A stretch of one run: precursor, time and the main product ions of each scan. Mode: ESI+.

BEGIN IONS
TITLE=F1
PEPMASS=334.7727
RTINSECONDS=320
100.1110 999
101.1142 65
114.0905 385
128.1063 541
142.0857 302
156.1014 477
157.1047 42
185.1653 44
188.1756 141
199.1806 146
202.1913 132
210.1486 67
227.1753 208
241.1910 194
315.2758 49
334.7756 134
END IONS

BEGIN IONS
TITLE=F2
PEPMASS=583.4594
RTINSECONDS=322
114.0908 568
129.1008 242
142.0852 652
144.0816 247
227.1791 303
340.2588 332
357.2968 318
380.2758 221
390.2785 218
407.9449 524
411.9470 284
412.2787 199
417.9488 999
418.2812 329
424.2956 240
429.9576 245
439.3034 233
583.4656 890
END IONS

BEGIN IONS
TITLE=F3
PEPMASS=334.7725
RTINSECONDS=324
100.1110 999
101.1142 64
114.0905 697
128.1063 695
129.1099 54
142.0859 658
143.0892 58
156.1015 576
185.1651 84
199.1807 224
202.1915 390
210.1490 145
227.1757 343
234.1833 80
241.1913 256
315.2754 79
329.2915 66
334.7755 227
END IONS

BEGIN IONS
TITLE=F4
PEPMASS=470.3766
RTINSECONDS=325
95.0846 184
100.1108 999
110.0594 119
114.0908 619
128.1068 397
129.1009 143
134.0244 131
142.0864 602
156.1019 199
199.1799 131
227.1770 168
340.2627 178
348.7798 180
357.2956 159
359.7718 200
360.2721 139
427.2940 137
470.3810 476
END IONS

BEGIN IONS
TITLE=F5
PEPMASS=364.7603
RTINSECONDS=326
100.1109 999
101.1143 61
114.0906 133
118.0677 58
128.1064 189
142.0858 109
156.1016 134
217.1369 67
230.1977 51
231.1527 78
245.1320 81
259.1479 64
357.2973 314
358.3003 59
364.7646 111
END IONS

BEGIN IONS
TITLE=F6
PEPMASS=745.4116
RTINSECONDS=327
100.1110 40
129.1025 44
133.0844 45
364.7665 40
365.2690 38
372.2346 24
553.9268 31
554.4269 26
592.9262 35
607.9374 38
608.4355 27
608.9363 32
617.4373 25
634.9529 53
635.4509 87
741.3828 56
742.3878 38
745.4156 999
END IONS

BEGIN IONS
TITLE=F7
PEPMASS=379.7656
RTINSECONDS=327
100.1110 999
102.0661 69
114.0905 162
128.1064 184
129.1018 301
133.0853 98
142.0858 154
156.1019 148
227.1751 61
257.1970 70
306.2091 62
354.2721 143
360.2750 105
375.9354 162
376.2699 73
376.9364 89
377.2682 87
379.7707 105
END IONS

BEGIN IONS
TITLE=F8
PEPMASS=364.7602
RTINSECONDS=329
100.1109 999
101.1142 62
114.0906 235
118.0677 129
128.1064 222
142.0858 208
156.1016 169
217.1370 115
230.1977 43
231.1526 97
244.2133 45
245.1321 138
259.1475 77
343.2818 171
357.2971 200
358.2160 62
364.7647 166
END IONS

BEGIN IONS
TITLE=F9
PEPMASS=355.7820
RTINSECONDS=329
100.1110 999
101.1143 61
114.0908 68
128.1064 392
142.0864 41
156.1016 281
199.1806 119
213.1711 42
227.1757 80
230.1977 75
241.1912 71
354.2753 102
355.7865 71
END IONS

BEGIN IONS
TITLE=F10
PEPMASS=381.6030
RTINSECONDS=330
100.1109 999
102.0662 129
118.0680 70
124.0795 120
133.0853 402
142.0858 100
155.0984 132
156.1020 95
177.1125 165
221.1386 63
259.1468 58
340.2606 59
347.7705 71
354.2735 67
357.2975 117
375.2528 94
375.9368 68
379.7695 425
END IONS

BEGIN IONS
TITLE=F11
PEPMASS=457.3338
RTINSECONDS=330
100.1110 999
128.1060 68
156.1010 135
199.1806 145
206.1026 108
213.1969 89
227.1756 179
241.1912 276
251.1600 110
354.2753 726
354.7916 129
355.2804 152
355.7873 138
356.2864 67
368.2899 77
381.9420 141
382.2760 82
457.3390 270
END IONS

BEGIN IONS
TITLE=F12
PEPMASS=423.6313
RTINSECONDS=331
100.1112 301
129.1016 73
133.0856 274
156.1013 106
177.1120 67
227.1748 67
354.2753 195
369.9529 72
395.9569 435
396.2911 161
399.9549 180
400.2885 75
405.9604 999
406.2948 368
411.9640 336
412.2973 132
413.8043 156
417.9661 111
END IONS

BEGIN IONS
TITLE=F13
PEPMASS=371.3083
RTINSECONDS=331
95.0844 143
100.1110 999
101.1111 54
104.0517 46
109.1005 81
114.0904 280
128.1061 395
129.1018 748
130.1054 61
142.0858 141
144.0812 78
156.1020 132
172.0753 67
195.1490 55
205.1333 52
212.1750 42
240.1706 42
257.1973 140
END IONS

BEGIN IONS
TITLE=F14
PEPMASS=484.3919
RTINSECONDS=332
100.1107 999
101.1122 171
114.0904 229
128.1067 737
129.1016 439
142.0860 211
156.0999 350
195.1229 527
199.1816 229
308.2086 173
355.7862 245
356.2886 158
357.2981 332
364.7655 163
395.9584 187
463.3015 410
481.3147 171
484.3960 588
END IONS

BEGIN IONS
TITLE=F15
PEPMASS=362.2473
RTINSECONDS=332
100.1109 999
101.1141 64
114.0904 272
128.1063 142
142.0858 235
156.1017 108
217.1370 94
227.1844 41
231.1526 89
244.2134 67
245.1320 98
259.1476 89
343.2817 62
357.2971 466
358.2162 44
358.3005 86
END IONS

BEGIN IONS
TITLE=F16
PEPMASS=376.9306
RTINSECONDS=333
100.1109 999
114.0902 108
118.0677 153
128.1060 109
142.0852 161
156.1021 139
188.1754 170
199.1806 102
227.1759 213
283.7174 100
340.2606 175
341.7841 524
342.2852 182
347.7715 79
354.2732 116
357.2971 190
375.2549 100
376.9358 130
END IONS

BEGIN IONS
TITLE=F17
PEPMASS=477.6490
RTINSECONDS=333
187.1442 530
215.1391 596
216.1426 92
263.1425 999
264.1462 156
328.2224 329
329.2267 73
354.2729 99
355.7871 188
356.2878 84
364.7643 111
366.7757 95
367.2794 80
369.9528 151
370.2862 86
431.9628 77
432.2978 97
441.9671 124
END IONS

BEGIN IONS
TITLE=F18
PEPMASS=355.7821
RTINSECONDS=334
100.1109 999
101.1142 62
112.0860 80
114.0904 333
128.1063 568
129.1095 44
142.0857 256
156.1015 448
199.1803 236
213.1960 47
225.1710 45
227.1765 213
241.1911 113
244.2133 93
340.2605 126
354.2763 162
355.7863 131
END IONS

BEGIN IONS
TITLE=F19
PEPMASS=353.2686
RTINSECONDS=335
100.1109 999
101.1143 63
112.0861 83
114.0905 371
128.1063 594
129.1097 46
142.0858 282
156.1015 475
199.1805 251
213.1961 44
225.1710 51
227.1767 223
241.1911 121
244.2133 107
340.2607 128
END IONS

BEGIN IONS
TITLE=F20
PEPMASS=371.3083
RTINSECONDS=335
95.0847 47
100.1109 999
101.1138 75
114.0909 116
128.1063 438
129.1021 196
156.1015 184
241.1902 51
257.1966 59
262.1695 47
END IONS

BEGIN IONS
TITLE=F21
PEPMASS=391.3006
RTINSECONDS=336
100.1109 481
114.0906 270
128.1065 145
142.0858 298
156.1015 183
199.1804 270
227.1758 303
241.1913 62
326.2450 84
340.2595 281
343.2820 70
353.2734 91
354.2753 212
355.7863 999
356.2884 351
357.2970 371
371.3125 218
391.3049 103
END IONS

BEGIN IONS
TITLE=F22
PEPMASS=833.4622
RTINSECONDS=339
232.1192 39
287.1477 36
302.2154 97
340.2569 122
453.3411 37
467.3616 86
486.2835 34
546.9135 51
547.4144 47
553.9227 129
554.4257 101
565.8839 40
635.4612 37
705.9609 44
829.4349 119
829.5533 36
830.4383 110
833.4656 999
END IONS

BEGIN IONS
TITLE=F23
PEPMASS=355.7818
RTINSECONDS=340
100.1109 999
101.1141 61
114.0905 325
128.1063 311
142.0858 254
156.1016 223
199.1804 207
227.1767 171
241.1910 90
244.2132 98
340.2621 82
354.2755 208
355.7864 143
END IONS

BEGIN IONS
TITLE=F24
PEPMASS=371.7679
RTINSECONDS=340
100.1108 999
101.1140 59
118.0677 77
128.1064 181
156.1014 130
231.1527 93
259.1474 80
357.2972 192
371.7725 79
END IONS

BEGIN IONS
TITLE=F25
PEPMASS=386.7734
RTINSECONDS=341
100.1109 999
101.1142 62
114.0907 120
128.1062 141
142.0857 122
156.1015 117
199.1802 54
227.1763 53
275.1418 42
326.2461 48
340.2594 68
354.7790 83
371.3131 108
386.7778 357
END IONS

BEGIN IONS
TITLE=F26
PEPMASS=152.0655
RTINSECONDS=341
95.0492 100
102.9598 72
103.0530 999
104.0077 67
104.0553 181
105.0432 114
106.0637 72
108.0432 67
109.0502 70
110.0577 185
113.0697 90
114.9612 81
120.0435 733
121.0465 116
124.0748 153
130.0671 88
136.0371 176
137.0462 104
END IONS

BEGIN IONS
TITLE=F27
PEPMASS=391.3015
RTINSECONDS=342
100.1110 999
101.1140 95
114.0904 301
128.1064 218
129.1027 80
142.0859 350
156.1016 193
185.1647 120
199.1804 200
213.1602 147
227.1757 191
326.2446 180
340.2599 252
343.2821 88
354.2755 127
355.7859 170
357.2978 128
371.3130 192
END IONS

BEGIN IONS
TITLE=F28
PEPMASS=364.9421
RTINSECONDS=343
100.1109 999
101.1142 68
128.1063 130
156.1015 146
213.1960 66
241.1912 83
357.2971 288
358.2999 64
362.7942 260
363.2956 134
END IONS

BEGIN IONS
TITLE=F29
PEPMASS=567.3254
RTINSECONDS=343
100.1110 417
133.0855 999
177.1123 232
201.1227 222
245.1857 553
286.1516 167
315.2104 198
362.7928 608
364.9495 673
365.2800 480
365.9528 180
369.9547 181
371.7712 319
385.2913 208
445.3030 242
546.9148 183
563.9109 347
564.4099 244
END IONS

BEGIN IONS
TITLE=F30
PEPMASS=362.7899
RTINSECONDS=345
100.1109 999
101.1142 61
128.1063 389
156.1015 282
199.1805 104
213.1961 44
227.1780 65
241.1911 87
244.2132 62
354.2768 112
357.2972 73
362.7943 90
END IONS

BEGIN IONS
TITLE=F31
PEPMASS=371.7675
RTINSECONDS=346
100.1109 999
101.1142 61
114.0905 80
128.1063 159
142.0858 72
156.1015 118
231.1524 86
259.1476 87
357.2971 184
371.7725 94
END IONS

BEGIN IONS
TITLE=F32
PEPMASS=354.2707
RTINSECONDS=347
100.1109 999
101.1139 77
114.0907 234
128.1062 379
129.1024 82
142.0855 100
156.1015 137
199.1803 88
227.1834 52
244.2126 62
END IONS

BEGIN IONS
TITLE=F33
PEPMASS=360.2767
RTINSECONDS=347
100.1109 999
101.1142 63
128.1063 422
156.1016 323
199.1805 112
213.1962 42
227.1779 71
241.1911 97
244.2132 67
354.2766 126
END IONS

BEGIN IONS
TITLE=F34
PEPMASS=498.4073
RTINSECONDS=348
100.1110 999
128.1061 517
129.1023 410
156.1025 247
199.1818 126
259.1090 145
354.2776 126
360.2798 116
362.7930 439
363.2965 302
371.3128 287
396.2898 122
406.2956 263
494.2686 595
494.7733 850
495.2683 341
495.7754 118
498.4123 504
END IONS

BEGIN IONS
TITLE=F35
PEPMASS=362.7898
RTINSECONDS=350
100.1109 999
101.1142 60
114.0907 58
128.1063 273
142.0858 41
156.1016 219
199.1805 69
213.1962 46
227.1779 51
241.1912 83
244.2133 49
354.2764 96
357.2972 90
362.7944 79
END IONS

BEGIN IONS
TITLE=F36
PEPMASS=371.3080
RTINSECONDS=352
100.1109 999
101.1120 60
114.0907 99
128.1064 282
129.1017 507
156.1015 116
257.1972 95
371.3130 44
END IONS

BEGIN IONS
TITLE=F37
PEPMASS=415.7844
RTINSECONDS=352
100.1110 274
114.0904 410
128.1064 182
129.1020 152
142.0858 241
227.1756 272
255.1701 117
326.2457 114
343.2815 999
344.2850 159
355.7682 396
356.2689 161
368.2538 208
373.7695 104
391.9570 128
396.2914 103
401.9595 325
402.2943 104
END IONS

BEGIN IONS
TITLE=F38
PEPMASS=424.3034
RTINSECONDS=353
129.1017 47
370.2901 79
396.2937 403
396.9623 106
400.2938 151
400.9603 42
406.2971 999
406.9660 282
407.2999 75
412.3005 314
412.9697 87
418.3042 142
421.7883 41
424.3010 70
END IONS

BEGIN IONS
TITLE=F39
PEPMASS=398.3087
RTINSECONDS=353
100.1109 999
114.0906 707
128.1064 202
129.1021 202
142.0858 811
156.1020 209
199.1803 488
227.1758 452
340.2597 606
343.2818 230
354.2757 191
362.7944 153
364.2867 118
370.2905 512
370.9596 161
371.3127 374
385.2923 210
398.3133 215
END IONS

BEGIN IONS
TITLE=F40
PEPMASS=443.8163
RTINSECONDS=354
100.1110 584
128.1066 186
129.1021 193
156.1017 207
173.1286 641
201.1234 529
212.1288 187
230.1393 175
245.1859 814
314.2082 160
325.2121 176
370.2903 493
371.3133 401
401.7997 461
402.3006 244
425.8106 999
426.3118 491
434.8147 157
END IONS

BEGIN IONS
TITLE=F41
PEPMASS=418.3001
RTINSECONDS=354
100.1109 336
114.0904 204
232.1176 161
343.2816 901
344.2848 177
355.7685 860
356.2690 287
368.2540 245
391.9566 435
392.2903 172
395.9554 215
401.9597 999
402.2940 460
407.9635 442
408.2977 179
414.2997 176
414.7996 158
415.7904 300
END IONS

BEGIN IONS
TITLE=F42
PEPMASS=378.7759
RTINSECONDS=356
100.1109 999
101.1142 62
118.0677 50
128.1063 157
156.1016 120
231.1527 100
259.1477 91
371.3130 245
372.3160 49
378.7809 113
END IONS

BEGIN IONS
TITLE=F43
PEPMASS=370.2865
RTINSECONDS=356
100.1109 999
101.1142 65
128.1063 109
156.1016 129
213.1962 75
241.1911 87
368.2907 116
END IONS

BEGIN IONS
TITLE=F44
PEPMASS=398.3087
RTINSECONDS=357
100.1110 774
114.0905 990
128.1064 175
129.1025 164
142.0858 999
156.1016 221
199.1807 621
227.1758 580
255.1702 128
285.2289 123
340.2596 824
341.2629 195
343.2820 292
354.2755 301
370.2907 359
371.3132 422
385.2927 122
398.3140 232
END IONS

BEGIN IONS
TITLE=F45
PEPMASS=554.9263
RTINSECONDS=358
100.1113 167
129.1018 87
133.0845 125
148.0760 46
160.0440 52
177.1107 46
266.0844 112
283.1115 130
369.8032 297
370.3025 141
371.3096 63
385.2899 54
396.1946 45
406.2996 39
498.4102 39
551.2963 213
552.2992 70
554.9321 999
END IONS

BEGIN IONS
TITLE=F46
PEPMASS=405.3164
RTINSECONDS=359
100.1110 999
101.1143 57
128.1061 123
142.0859 46
156.1013 119
199.1811 67
213.1964 79
227.1764 53
241.1914 101
340.2607 45
354.2765 54
368.2905 122
369.8023 662
370.3036 259
370.8052 47
371.3125 293
372.3159 47
405.3206 80
END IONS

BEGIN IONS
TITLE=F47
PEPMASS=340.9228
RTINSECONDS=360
100.1113 867
114.0907 983
129.0672 261
129.1023 705
142.0853 870
156.1017 276
185.1651 911
199.1817 803
227.1745 470
241.1908 397
251.8421 385
305.2086 413
310.8823 250
316.2294 793
320.2166 367
320.8959 307
326.2348 999
332.2380 865
END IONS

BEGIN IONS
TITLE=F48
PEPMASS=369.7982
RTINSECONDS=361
100.1110 999
101.1143 63
128.1063 167
156.1015 127
213.1962 58
241.1912 68
368.2909 76
369.8024 67
END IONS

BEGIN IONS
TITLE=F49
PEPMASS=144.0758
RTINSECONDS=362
103.0531 61
115.0534 999
116.0578 126
117.0571 601
118.0636 63
127.0538 86
128.0500 88
142.0649 164
END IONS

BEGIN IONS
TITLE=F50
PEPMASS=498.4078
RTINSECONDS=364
100.1111 63
129.1017 349
133.0855 246
144.0802 101
190.0858 57
257.1971 89
294.8936 52
364.2869 213
364.9530 82
370.2904 999
370.9590 279
371.2953 60
374.2893 57
376.7788 74
385.2929 350
385.7942 151
441.8340 181
442.3357 85
END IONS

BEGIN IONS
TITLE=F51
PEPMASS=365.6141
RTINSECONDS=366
100.1109 999
101.1141 41
128.1063 98
156.1015 115
213.1959 81
241.1913 107
END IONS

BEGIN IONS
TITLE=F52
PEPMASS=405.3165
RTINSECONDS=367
100.1109 999
114.0907 378
128.1064 308
129.1021 143
142.0856 417
156.1016 319
199.1806 304
227.1757 316
241.1917 115
316.2287 120
326.2335 254
332.2364 160
340.2599 376
341.2627 73
354.2749 201
357.2975 148
369.8014 122
405.3205 255
END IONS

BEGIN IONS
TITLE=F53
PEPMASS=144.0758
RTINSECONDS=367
101.0370 43
103.0525 163
115.0536 999
116.0572 137
117.0570 799
117.0673 591
118.0625 100
127.0547 181
128.0501 99
140.0910 43
141.0573 44
142.0656 86
144.0796 772
END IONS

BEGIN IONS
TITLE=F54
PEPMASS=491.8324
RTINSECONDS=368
129.1015 130
133.0852 306
177.1121 96
185.1285 459
213.1598 91
256.2023 106
275.1709 97
284.1970 226
365.9524 225
370.2906 106
383.2658 102
388.2553 180
414.9684 210
415.3026 135
420.9731 89
435.2935 80
487.3227 130
491.8371 999
END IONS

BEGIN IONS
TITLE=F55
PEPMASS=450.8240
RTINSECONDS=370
100.1111 896
128.1061 268
129.1016 145
156.1016 384
230.1383 242
371.3127 141
420.3010 492
420.9664 131
424.3018 257
430.3040 999
430.9713 304
432.8176 952
433.3186 448
433.8193 133
436.3073 259
441.8235 301
442.3212 184
450.8284 341
END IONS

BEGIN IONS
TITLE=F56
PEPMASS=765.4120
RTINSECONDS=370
131.0703 85
133.0850 999
134.0882 71
155.0686 70
175.0965 77
177.1123 446
221.1385 109
265.1636 53
283.1753 78
327.2012 88
371.2277 79
414.9688 56
415.2515 48
447.3074 49
459.2819 49
590.9396 56
761.4651 69
765.4153 390
END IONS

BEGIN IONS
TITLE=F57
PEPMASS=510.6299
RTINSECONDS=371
133.0856 999
134.0266 95
134.0888 111
177.1124 444
221.1377 146
228.0983 127
239.1490 93
327.1667 139
380.1299 274
388.2558 109
394.2982 108
414.9691 95
426.2353 154
430.3033 120
434.8359 95
487.3244 89
506.8553 101
508.8538 129
END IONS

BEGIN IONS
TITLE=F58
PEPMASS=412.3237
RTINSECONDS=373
100.1108 999
101.1140 63
114.0905 99
128.1061 182
129.1016 50
142.0862 95
156.1017 179
199.1802 187
213.1962 52
227.1755 220
241.1913 113
340.2605 94
354.2752 190
355.2782 44
357.2977 131
368.2918 46
371.3127 48
412.3282 284
END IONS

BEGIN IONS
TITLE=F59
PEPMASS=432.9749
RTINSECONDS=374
129.1017 54
378.9627 68
379.2961 43
404.9656 381
405.3003 278
408.9657 135
409.2996 121
414.9693 999
415.3035 726
415.9710 74
420.9727 329
421.3065 226
424.2978 63
426.9764 135
427.3108 95
430.2997 45
END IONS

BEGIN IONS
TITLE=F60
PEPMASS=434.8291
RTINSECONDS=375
129.1016 219
378.9615 58
398.9623 58
399.2941 54
403.2927 53
404.9656 391
405.3001 314
408.9658 201
409.2997 158
414.9692 999
415.3034 826
415.9721 85
420.9727 161
421.3065 165
424.2982 121
424.7990 68
430.2980 80
430.7955 63
END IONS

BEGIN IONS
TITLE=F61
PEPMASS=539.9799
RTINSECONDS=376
113.0586 109
124.0792 59
131.0713 52
133.0855 999
134.0886 68
155.0991 62
177.1121 406
195.1239 62
221.1398 97
239.1479 88
283.1754 54
327.2027 54
371.2284 83
415.3026 64
456.2488 92
459.2795 62
503.3074 53
539.9870 103
END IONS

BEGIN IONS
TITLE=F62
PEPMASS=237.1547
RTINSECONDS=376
95.0850 121
96.0442 56
105.0686 65
107.0841 95
110.0592 258
111.0425 50
111.0902 54
121.0757 45
121.1010 48
127.0500 47
129.1010 312
135.1174 62
139.0862 999
140.0896 107
160.0755 56
197.0898 54
222.1571 47
225.0903 63
END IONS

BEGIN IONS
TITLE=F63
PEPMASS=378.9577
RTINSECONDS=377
95.0845 18
100.1110 39
129.1017 108
257.1973 37
294.8929 39
295.2270 20
338.3045 16
358.9432 13
360.2747 13
364.9464 14
365.2805 13
367.2833 22
372.9589 125
373.2919 107
373.9573 12
376.7806 39
377.2818 19
378.9621 999
END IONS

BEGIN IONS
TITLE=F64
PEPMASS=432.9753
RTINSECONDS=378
102.0663 60
129.1014 60
133.0856 101
369.7845 81
370.2855 63
378.9623 98
379.2967 63
404.9659 330
405.3002 291
408.9650 131
409.2990 99
414.9692 999
415.3039 701
415.9717 82
420.9732 289
421.3066 235
426.9767 145
427.3104 111
END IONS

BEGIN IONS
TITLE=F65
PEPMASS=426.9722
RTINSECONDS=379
100.1110 583
154.0860 241
357.2973 213
369.7836 462
370.2860 298
371.3122 168
396.2926 258
400.2934 519
400.9625 164
404.2927 175
406.2967 188
409.9598 190
410.2977 999
410.9659 449
411.3001 209
416.3002 471
416.9664 175
424.2924 174
END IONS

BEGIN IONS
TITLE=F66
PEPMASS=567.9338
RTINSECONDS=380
113.0593 17
129.1015 75
131.0694 31
133.0851 337
134.0888 23
155.0988 27
177.1123 132
221.1378 25
257.1972 32
283.1759 20
327.1995 20
338.3057 20
378.9620 45
379.2965 31
385.2925 49
415.2548 18
558.9346 20
567.9388 999
END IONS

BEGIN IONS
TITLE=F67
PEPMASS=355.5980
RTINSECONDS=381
100.1110 783
114.0907 309
127.0384 81
128.1060 126
129.1016 254
131.1174 812
142.0856 89
156.1021 174
199.1798 160
210.1495 214
227.1768 143
230.1879 89
234.1829 75
241.1917 66
244.2021 999
245.2049 131
340.2592 383
341.2631 67
END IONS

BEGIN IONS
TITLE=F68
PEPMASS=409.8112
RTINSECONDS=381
100.1109 999
101.1142 72
112.0861 55
114.0906 220
128.1065 460
142.0858 254
156.1015 582
199.1804 281
213.1959 65
227.1759 289
241.1910 127
299.2446 60
340.2602 325
341.2628 67
354.2752 317
355.2788 67
357.2968 122
368.2904 59
END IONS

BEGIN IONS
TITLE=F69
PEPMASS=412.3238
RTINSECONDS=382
100.1110 999
101.1142 74
114.0905 236
128.1064 463
142.0857 271
156.1015 546
199.1805 323
213.1958 64
227.1754 292
241.1914 123
283.2021 60
299.2446 74
340.2594 444
341.2631 88
354.2755 287
355.2783 65
357.2971 148
412.3278 276
END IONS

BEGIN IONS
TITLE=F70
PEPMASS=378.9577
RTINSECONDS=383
95.0845 30
100.1110 204
128.1063 87
129.1017 130
156.1011 101
185.1649 28
213.1597 32
257.1970 36
294.8922 51
295.2269 26
367.2843 22
371.3122 22
372.9580 121
373.2910 103
376.7803 45
376.8103 53
377.3115 22
378.9623 999
END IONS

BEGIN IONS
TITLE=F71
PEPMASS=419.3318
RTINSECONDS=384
100.1110 999
101.1143 68
114.0910 50
128.1063 153
129.1018 66
142.0860 59
144.0654 109
149.0226 52
156.1016 192
199.1804 146
224.1641 50
227.1760 151
241.1912 117
340.2605 54
354.2769 126
368.2913 69
371.3132 150
419.3362 360
END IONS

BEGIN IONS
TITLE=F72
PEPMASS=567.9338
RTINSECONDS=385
100.1109 22
102.0664 21
104.0506 30
129.1010 125
133.0860 75
144.0784 20
146.0272 32
177.1127 26
257.1960 37
304.1558 42
329.1821 31
338.3022 28
385.2936 66
428.8334 32
441.8404 20
558.9316 21
559.4315 25
567.9393 999
END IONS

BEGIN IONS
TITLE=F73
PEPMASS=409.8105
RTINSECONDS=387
100.1109 998
112.0859 116
114.0905 457
128.1065 696
142.0857 507
156.1013 999
157.1048 102
199.1806 413
225.1707 116
227.1757 444
241.1908 167
283.2021 95
340.2599 662
341.2635 121
354.2746 260
357.2978 148
368.2905 146
409.8156 109
END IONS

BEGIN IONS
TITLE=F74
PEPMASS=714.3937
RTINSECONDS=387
102.0666 194
124.0801 174
133.0858 999
146.0927 155
155.0983 318
177.1124 436
199.1239 170
221.1384 194
224.1644 143
243.1514 145
320.1497 134
354.2756 500
355.2788 160
467.3601 153
481.3759 317
482.3773 135
567.9370 117
714.4019 318
END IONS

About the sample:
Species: Photorhabdus or Xenorhabdus
Mass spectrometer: impact
Study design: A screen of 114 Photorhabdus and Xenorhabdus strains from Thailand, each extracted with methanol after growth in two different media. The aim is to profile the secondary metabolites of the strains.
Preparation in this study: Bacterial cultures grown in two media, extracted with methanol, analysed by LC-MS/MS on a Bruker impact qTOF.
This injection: extract: methanol; material: bacterial culture extract; method: Bruker impact qTOF LC-MS/MS
Project: PhotoXeno Thai screen
Tags: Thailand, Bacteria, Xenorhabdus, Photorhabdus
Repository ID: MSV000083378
